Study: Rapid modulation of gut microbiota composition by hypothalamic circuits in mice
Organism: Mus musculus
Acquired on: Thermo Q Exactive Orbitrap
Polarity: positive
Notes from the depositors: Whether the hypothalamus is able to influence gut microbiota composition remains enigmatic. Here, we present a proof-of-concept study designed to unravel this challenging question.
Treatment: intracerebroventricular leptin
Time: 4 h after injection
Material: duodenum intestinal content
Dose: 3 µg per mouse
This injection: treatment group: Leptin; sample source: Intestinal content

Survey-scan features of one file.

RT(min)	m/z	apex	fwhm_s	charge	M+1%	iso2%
10.40	92.037	7.3e4	51	-	-	-
10.40	81.025	6.9e4	45	-	-	-
10.46	88.112	9.1e5	32	-	-	-
10.46	162.055	8.8e5	16	-	-	-
10.46	134.081	8.7e5	16	-	-	-
10.46	138.091	7.3e5	35	-	-	-
10.46	152.054	7.2e5	67	-	-	-
10.46	108.068	6.8e5	192	-	-	-
10.46	66.034	3.3e5	179	-	-	-
10.46	172.133	2.5e5	41	-	-	-
10.46	79.042	2.4e5	144	-	-	-
10.46	428.286	2.1e5	16	-	-	-
10.51	162.124	1.5e6	22	-	-	-
10.51	290.171	1.5e6	13	-	-	-
10.51	105.042	1.3e6	22	-	-	-
10.51	357.249	1.1e6	13	1	22	-
10.51	84.081	8.2e5	16	-	-	-
10.51	67.042	7.7e5	79	-	-	-
10.51	127.050	6.2e5	13	-	-	-
10.51	203.139	6.0e5	22	-	-	-
10.51	178.086	5.7e5	13	-	-	-
10.51	132.107	4.5e5	70	-	-	-
10.51	62.060	4.4e5	35	-	-	-
10.51	225.098	2.2e5	121	-	-	-
10.51	100.112	1.8e5	25	-	-	-
10.51	156.138	1.3e5	19	-	-	-
10.51	139.050	1.3e5	16	-	-	-
10.51	117.077	1.1e5	22	-	-	-
10.51	116.096	1.0e5	22	-	-	-
10.56	146.081	1.4e6	105	-	-	-
10.56	83.058	7.2e5	70	-	-	-
10.56	276.155	6.3e5	19	-	-	-
10.56	184.094	6.0e5	16	-	-	-
10.56	128.126	5.8e5	13	-	-	-
10.56	162.095	4.9e5	32	-	-	-
10.56	432.245	3.9e5	9	-	-	-
10.56	162.132	3.7e5	25	-	-	-
10.56	317.181	3.6e5	19	-	-	-
10.56	85.027	2.0e5	16	-	-	-
10.56	129.066	2.0e5	38	-	-	-
